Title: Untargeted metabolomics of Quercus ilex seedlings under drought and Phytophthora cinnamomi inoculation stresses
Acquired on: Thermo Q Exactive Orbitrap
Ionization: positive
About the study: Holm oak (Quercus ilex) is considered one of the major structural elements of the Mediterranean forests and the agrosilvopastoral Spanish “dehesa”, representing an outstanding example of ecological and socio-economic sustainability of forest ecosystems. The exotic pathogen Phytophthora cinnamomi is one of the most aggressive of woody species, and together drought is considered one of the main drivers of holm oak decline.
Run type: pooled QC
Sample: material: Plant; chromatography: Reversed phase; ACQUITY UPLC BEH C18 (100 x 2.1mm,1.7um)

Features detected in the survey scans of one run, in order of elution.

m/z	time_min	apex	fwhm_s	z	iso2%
345.153	6.57	1.5e6	3	-	-
350.217	6.57	1.4e6	2	-	-
277.717	6.57	1.3e6	3	2	-
201.148	6.57	8.7e6	3	1	-
187.132	6.57	2.1e6	3	-	-
133.101	6.57	2.1e6	4	-	-
417.298	6.57	2.0e6	3	1	-
151.111	6.58	6.8e6	3	1	-
109.065	6.58	2.4e6	4	-	-
125.096	6.58	2.3e6	3	-	-
165.127	6.58	7.5e6	3	1	-
90.506	6.58	3.4e6	4	-	-
90.508	6.58	3.2e6	4	-	-
183.138	6.58	2.2e6	3	-	-
361.294	6.58	1.7e6	3	-	-
401.158	6.58	1.5e6	5	-	-
424.761	6.59	5.5e6	3	2	-
423.256	6.59	4.5e6	3	1	-
439.268	6.59	3.9e6	3	2	-
811.568	6.59	2.6e6	2	2	-
90.619	6.59	1.5e6	4	-	-
397.325	6.59	1.5e6	2	2	-
90.617	6.59	1.4e6	4	-	-
809.621	6.59	4.7e6	3	1	11
423.759	6.59	4.1e6	3	2	-
99.199	6.59	2.9e6	3	-	-
88.065	6.59	2.9e6	2	-	-
419.329	6.59	2.5e6	3	2	-
830.550	6.59	1.6e6	3	1	-
88.177	6.59	1.3e6	3	-	-
88.063	6.60	3.1e6	3	-	-
837.652	6.60	2.2e6	4	1	15
575.431	6.60	2.1e6	3	2	-
193.120	6.61	6.4e6	5	-	-
523.274	6.61	4.2e6	3	1	-
427.757	6.61	1.4e6	3	2	-
545.256	6.63	4.4e6	7	1	-
509.885	6.63	2.3e6	3	2	-
247.130	6.63	4.6e6	3	1	-
242.175	6.63	1.4e6	3	-	-
225.148	6.64	3.6e6	3	1	-
491.319	6.64	2.0e6	2	1	-
469.338	6.64	1.3e6	3	1	-
359.148	6.64	3.0e6	3	1	-
395.793	6.64	2.4e6	3	2	-
333.190	6.64	2.1e6	3	1	-
350.217	6.64	1.8e6	3	-	-
389.159	6.64	1.8e6	3	1	-
244.190	6.64	1.3e6	6	-	-
98.984	6.65	1.1e7	8	-	-
179.143	6.65	5.3e6	6	1	-
193.086	6.65	3.0e6	5	1	10
609.230	6.65	2.9e6	3	1	-
129.054	6.65	2.4e6	3	-	-
171.138	6.65	2.0e6	3	-	-
361.164	6.65	1.7e6	3	1	-
501.230	6.65	1.5e6	3	1	-
844.587	6.65	1.4e6	2	1	-
249.146	6.66	9.5e6	4	1	-
487.214	6.66	4.9e6	4	1	-
561.230	6.66	3.4e6	4	1	-
167.070	6.66	2.7e6	4	-	-
195.135	6.66	2.0e6	3	-	-
272.221	6.66	1.6e6	3	-	-
529.167	6.66	1.4e6	3	1	-
137.132	6.66	3.2e6	4	1	-
455.188	6.66	2.3e6	7	1	-
535.251	6.66	1.3e6	3	1	-
611.245	6.67	4.7e6	3	1	8
441.209	6.67	2.2e6	6	1	-
445.182	6.67	1.5e6	3	1	-
399.271	6.67	5.1e6	3	1	-
211.169	6.68	4.1e6	4	1	-
251.161	6.68	3.7e6	3	1	-
250.077	6.68	3.6e6	4	2	-
129.054	6.68	2.6e6	2	-	-
379.305	6.69	2.7e6	13	-	-
265.140	6.69	2.0e6	3	-	-
835.313	6.69	2.0e6	3	1	-
607.214	6.69	3.1e6	3	1	-
397.183	6.69	2.5e6	4	1	-
294.109	6.69	2.1e6	3	-	-
233.151	6.69	2.0e6	3	1	-
478.227	6.70	1.1e7	4	1	5
391.136	6.70	2.2e6	3	1	-
354.150	6.70	1.4e6	3	2	-
107.085	6.70	1.3e7	3	1	-
439.281	6.70	1.1e7	3	1	5
228.127	6.70	6.3e6	2	2	-
105.070	6.70	4.6e6	3	1	-
122.072	6.70	4.4e6	3	1	-
123.080	6.70	3.2e6	3	-	-
247.109	6.70	3.1e6	3	1	-
340.096	6.70	2.9e6	3	-	-
117.070	6.70	2.8e6	3	-	-
129.054	6.70	2.6e6	4	-	-
308.070	6.70	2.5e6	3	-	-
277.128	6.70	2.4e6	3	1	-
523.178	6.70	2.2e6	3	1	-
311.078	6.70	1.9e6	3	-	-
332.200	6.70	1.9e6	2	2	-
117.091	6.70	1.9e6	29	-	-
115.054	6.70	1.7e6	2	-	-
237.184	6.70	1.6e6	3	-	-
175.148	6.70	1.4e6	3	-	-
91.054	6.70	1.4e6	3	-	-
211.160	6.70	1.3e6	2	-	-
421.219	6.70	1.3e6	3	1	-
254.211	6.71	8.2e6	4	1	-
325.132	6.71	3.4e6	3	1	-
107.049	6.71	2.3e6	3	-	-
577.224	6.71	1.9e6	3	1	-
299.122	6.71	1.6e6	3	-	-
309.154	6.71	1.4e6	3	-	-
147.116	6.71	5.2e6	4	-	-
399.237	6.71	1.7e6	3	-	-
219.101	6.72	1.7e6	3	-	-
531.277	6.72	1.6e6	3	1	-
165.127	6.72	4.1e6	4	1	-
203.179	6.72	3.9e6	4	1	-
473.235	6.72	3.1e6	3	1	-
501.230	6.72	2.1e6	3	1	-
519.183	6.72	2.0e6	3	1	-
609.251	6.72	1.3e6	3	-	-
423.234	6.73	4.6e6	3	1	-
237.148	6.73	2.5e6	3	1	-
200.164	6.73	2.4e6	3	-	-
505.204	6.73	2.3e6	3	1	-
391.172	6.73	1.9e6	3	1	-
254.172	6.73	1.9e6	3	-	-
221.190	6.73	1.7e6	3	1	-
519.147	6.73	1.7e6	3	1	-
547.344	6.73	1.6e6	3	1	-
553.188	6.74	2.7e6	3	1	-
98.984	6.74	1.2e7	138	-	-
573.251	6.75	2.2e6	4	1	-
273.075	6.75	1.7e6	3	-	-
151.111	6.76	1.2e7	3	1	-
227.164	6.76	3.1e6	3	1	-
125.096	6.76	2.1e6	3	-	-
139.111	6.76	1.8e6	5	-	-
153.091	6.76	1.6e6	3	-	-
485.235	6.76	1.4e6	3	-	-
229.120	6.76	7.6e6	3	1	-
835.313	6.76	2.8e6	3	1	15
464.309	6.76	1.7e6	3	1	-
341.138	6.76	1.3e6	3	-	-
547.215	6.77	1.6e6	3	1	-
195.135	6.77	1.5e6	5	-	-
555.277	6.77	1.5e6	9	-	-
459.219	6.78	1.3e7	3	1	4
253.177	6.78	1.2e7	3	1	-
109.101	6.78	8.7e6	3	1	-
119.085	6.78	6.7e6	3	1	-
437.237	6.78	1.7e6	3	1	45
529.261	6.78	1.3e6	3	1	-
401.287	6.79	1.3e7	7	1	3
175.148	6.79	7.9e6	3	1	-
256.227	6.79	4.7e6	2	1	-
236.167	6.79	2.2e6	31	-	-
295.121	6.79	1.6e6	3	1	-
443.313	6.79	1.6e6	2	1	-
209.114	6.79	1.3e6	3	-	-
485.199	6.79	1.3e7	3	1	-
158.154	6.79	2.8e6	3	-	-
545.256	6.80	4.8e6	3	1	-
251.085	6.80	2.1e6	3	2	-
463.216	6.80	5.7e6	3	1	-
480.243	6.80	2.1e6	3	1	-
523.274	6.80	1.5e6	3	1	-
540.302	6.80	1.3e6	4	1	-
334.259	6.81	2.0e6	3	2	-
361.294	6.81	1.3e6	6	1	-
479.799	6.82	1.5e6	3	1	-
595.144	6.83	2.9e6	3	-	-
481.302	6.83	1.9e6	3	2	-
480.300	6.83	1.5e6	3	2	-
617.125	6.83	1.3e6	3	1	-
103.070	6.83	1.3e6	3	-	-
163.075	6.83	4.8e6	6	1	-
131.049	6.83	2.3e6	7	-	-
325.128	6.83	2.1e6	3	1	-
207.099	6.84	3.9e6	4	1	-
377.159	6.84	2.6e6	3	1	-
545.198	6.84	7.4e6	3	1	5
540.243	6.84	4.1e6	3	1	-
525.362	6.84	1.4e6	3	1	-
179.070	6.85	2.0e6	6	-	-
486.863	6.85	1.5e6	4	1	-
213.185	6.86	1.2e7	3	1	-
537.193	6.86	2.6e6	3	1	-
235.166	6.86	4.4e6	3	-	-
547.344	6.87	1.5e6	4	1	-
833.298	6.87	1.4e6	3	1	-
225.148	6.87	3.5e6	3	1	-
413.214	6.87	2.1e6	3	1	-
402.290	6.87	1.4e6	3	-	-
655.165	6.87	1.3e6	4	1	-
588.300	6.88	3.5e6	3	1	-
295.188	6.88	1.6e6	3	-	-
593.256	6.88	1.1e7	3	1	6
244.190	6.88	5.0e6	3	1	-
415.196	6.88	2.1e6	4	1	-
571.274	6.88	1.7e6	3	1	-
305.114	6.88	1.7e6	3	2	-
497.198	6.89	9.5e6	5	1	-
515.188	6.89	5.5e6	3	1	-
272.222	6.89	3.9e6	3	1	-
291.120	6.89	3.5e6	3	1	-
233.117	6.89	3.4e6	3	1	-
505.167	6.89	3.1e6	3	1	-
283.154	6.89	2.8e6	3	1	-
163.111	6.89	2.6e6	3	-	-
441.209	6.89	2.1e6	4	1	-
510.232	6.89	1.7e6	3	1	-
355.172	6.89	1.7e6	4	-	-
499.216	6.89	1.5e6	4	1	-
251.127	6.89	1.5e6	3	-	-
147.117	6.89	1.5e6	4	-	-
604.403	6.89	1.3e6	3	1	-
641.256	6.89	5.6e6	3	1	9
423.235	6.89	3.1e6	3	1	-
129.054	6.89	2.6e6	9	-	-
203.179	6.89	2.4e6	4	1	-
492.243	6.90	3.2e6	5	1	-
211.096	6.90	1.6e6	4	-	-
625.154	6.91	1.3e6	3	1	-
521.162	6.91	4.3e6	3	1	-
433.206	6.92	4.8e6	4	1	-
450.233	6.92	3.9e6	3	1	-
543.240	6.92	3.4e6	5	1	-
236.080	6.92	2.5e6	3	2	-
267.156	6.92	2.0e6	4	1	-
226.180	6.93	2.4e6	3	1	-
597.251	6.93	1.7e6	4	1	-
383.167	6.93	1.3e6	3	1	-
581.256	6.94	1.5e6	3	1	-
193.120	6.95	1.1e7	3	1	-
255.090	6.95	2.2e6	3	1	-
595.144	6.95	1.6e6	3	1	-
243.135	6.95	1.5e6	2	-	-
221.153	6.96	3.2e6	3	1	-
455.224	6.96	2.9e6	4	1	-
489.209	6.96	1.8e6	6	1	-
545.329	6.97	3.2e6	4	1	-
459.219	6.97	1.9e6	5	1	-
516.243	6.97	4.3e6	2	1	-
335.133	6.97	2.2e6	3	1	-
145.086	6.97	2.0e6	3	-	-
683.266	6.97	1.4e6	3	1	-
349.149	6.97	1.4e6	3	1	-
251.161	6.98	1.1e7	3	1	-
193.158	6.98	8.0e6	4	1	-
246.206	6.98	1.9e6	2	-	-
546.254	6.98	1.8e6	3	1	-
274.237	6.98	1.4e6	2	-	-
447.222	6.98	6.3e6	4	1	-
211.169	6.98	6.1e6	6	1	-
175.148	6.98	3.2e6	3	1	-
243.088	6.98	2.0e6	3	2	-
833.298	6.98	1.9e6	3	1	14
211.130	6.99	1.3e6	3	-	-
417.154	6.99	1.3e6	4	1	-
311.148	7.00	1.1e7	4	1	-
513.193	7.00	3.4e6	4	1	-
528.858	7.00	3.0e6	3	2	-
464.248	7.00	1.8e6	5	1	-
501.231	7.00	1.4e6	6	1	-
567.240	7.01	5.7e6	6	1	5
1040.744	7.01	5.1e6	3	1	22
129.054	7.01	2.3e6	3	-	-
351.141	7.02	6.9e6	3	1	-
107.085	7.03	7.4e6	4	-	-
255.090	7.03	5.2e6	3	1	-
287.116	7.03	3.7e6	3	1	-
129.054	7.04	2.2e6	4	-	-
233.151	7.04	2.2e6	3	1	-
291.120	7.04	1.5e6	6	-	-
641.256	7.04	3.4e6	3	1	-
553.225	7.04	3.2e6	3	1	-
439.229	7.04	3.1e6	6	1	-
171.138	7.04	2.5e6	6	1	-
473.236	7.04	2.0e6	3	1	-
477.232	7.04	1.4e6	3	1	-
523.214	7.05	5.4e6	3	1	-
231.135	7.05	8.2e6	5	1	-
499.214	7.05	5.4e6	3	1	-
249.146	7.05	2.4e6	3	1	-
549.230	7.05	1.4e6	3	1	-
191.143	7.06	7.2e6	6	1	-
631.201	7.06	2.3e6	3	1	-
483.219	7.06	1.7e6	3	1	-
653.183	7.06	1.4e6	3	1	-
237.146	7.06	7.0e6	3	1	-
215.164	7.06	4.4e6	3	1	-
137.132	7.06	3.0e6	4	1	-
317.195	7.07	1.4e6	3	-	-
385.292	7.07	1.3e7	3	1	3
363.310	7.07	2.9e6	3	1	-
213.184	7.07	1.5e6	4	-	-
466.264	7.08	7.5e6	3	1	-
543.240	7.08	7.7e6	3	1	8
195.174	7.08	2.5e6	3	1	-
221.153	7.10	3.1e6	3	1	-
401.287	7.11	5.6e6	4	1	-
393.188	7.11	4.1e6	3	1	-
209.114	7.11	2.9e6	3	1	-
203.179	7.11	2.3e6	4	1	-
423.235	7.11	2.1e6	3	1	-
243.135	7.11	1.4e6	3	-	-
351.141	7.12	2.3e6	3	1	-
191.104	7.12	2.1e6	3	1	-
493.204	7.12	1.9e6	3	1	-
399.271	7.14	3.4e6	3	1	-
133.049	7.14	2.9e6	1	-	-
214.089	7.14	2.2e6	152	-	-
547.169	7.14	2.6e6	4	-	-
539.282	7.14	1.9e6	12	-	-
318.122	7.14	1.7e6	4	2	-
482.190	7.15	9.6e6	3	2	-
649.282	7.15	8.6e6	3	1	8
433.206	7.15	6.9e6	3	1	-
151.111	7.15	6.1e6	4	1	-
397.185	7.15	4.1e6	3	1	-
501.172	7.15	3.9e6	4	1	-
291.038	7.15	3.8e6	4	-	-
713.294	7.15	1.7e6	3	2	-
260.072	7.15	1.4e6	4	2	-
123.117	7.15	1.2e7	3	1	-
614.316	7.15	1.2e7	2	1	7
942.452	7.15	6.6e6	2	1	16
283.154	7.15	5.7e6	3	1	-
516.128	7.15	5.5e6	3	1	6
415.195	7.15	5.1e6	3	1	-
597.289	7.15	4.3e6	3	1	10
508.274	7.15	3.9e6	3	1	-
183.138	7.15	3.2e6	3	1	-
644.326	7.15	2.9e6	3	1	-
589.196	7.15	1.9e6	3	1	-
312.128	7.15	1.8e6	3	-	-
313.164	7.15	1.8e6	3	1	-
265.091	7.15	1.8e6	2	-	-
331.175	7.15	1.3e6	3	-	-
379.174	7.15	1.3e6	3	1	-
295.102	7.16	7.7e6	3	1	-
127.039	7.16	5.7e6	10	1	-
145.049	7.16	5.4e6	4	1	-
259.081	7.16	3.6e6	3	1	-
85.028	7.16	3.3e6	4	-	-
133.049	7.16	3.0e6	2	-	-
97.028	7.16	2.6e6	4	-	-
163.060	7.16	2.6e6	3	-	-
129.054	7.16	2.4e6	7	-	-
115.039	7.16	2.1e6	3	-	-
241.070	7.16	2.0e6	3	-	-
109.028	7.16	1.4e6	4	-	-
524.248	7.16	1.3e6	3	-	-
363.310	7.18	3.9e6	3	1	-
559.214	7.18	2.0e6	3	1	-
267.157	7.18	1.8e6	6	1	-
529.204	7.18	1.6e6	3	1	-
325.128	7.18	1.5e6	3	-	-
345.299	7.18	1.5e6	3	1	-
385.292	7.18	9.1e6	3	1	-
325.273	7.18	2.2e6	3	1	-
307.263	7.18	1.7e6	9	1	-
441.245	7.19	2.2e6	5	1	-
311.148	7.20	7.9e6	4	1	-
447.222	7.20	7.0e6	4	1	-
464.248	7.20	4.5e6	4	1	-
439.230	7.20	2.4e6	4	1	-
621.287	7.20	1.7e6	3	1	-
243.088	7.20	2.9e6	3	2	-
267.098	7.21	1.3e6	3	2	-
129.054	7.22	2.4e6	3	-	-
175.148	7.22	2.1e6	3	1	-
193.158	7.22	1.8e6	4	1	-
529.261	7.22	2.6e6	4	1	-
531.219	7.23	3.8e6	3	1	-
526.264	7.23	1.4e6	3	1	-
543.240	7.23	7.0e6	3	1	-
545.329	7.23	4.8e6	5	1	-
429.209	7.23	2.0e6	3	1	-
513.230	7.23	1.8e6	5	1	-
295.102	7.24	5.7e6	4	1	-
547.344	7.24	5.6e6	8	1	-
183.138	7.24	4.1e6	3	1	-
947.408	7.24	2.7e6	3	1	17
115.039	7.24	2.5e6	3	-	-
475.201	7.24	2.3e6	3	2	-
463.217	7.24	2.0e6	3	1	-
244.096	7.24	1.9e6	3	2	-
482.190	7.24	1.8e6	3	2	-
331.175	7.24	1.4e6	3	-	-
533.189	7.24	3.9e6	3	1	-
265.104	7.24	2.1e6	3	1	-
933.429	7.24	1.6e6	3	1	-
165.127	7.24	1.3e6	4	-	-
137.132	7.25	7.3e6	3	1	-
223.130	7.25	4.3e6	3	1	-
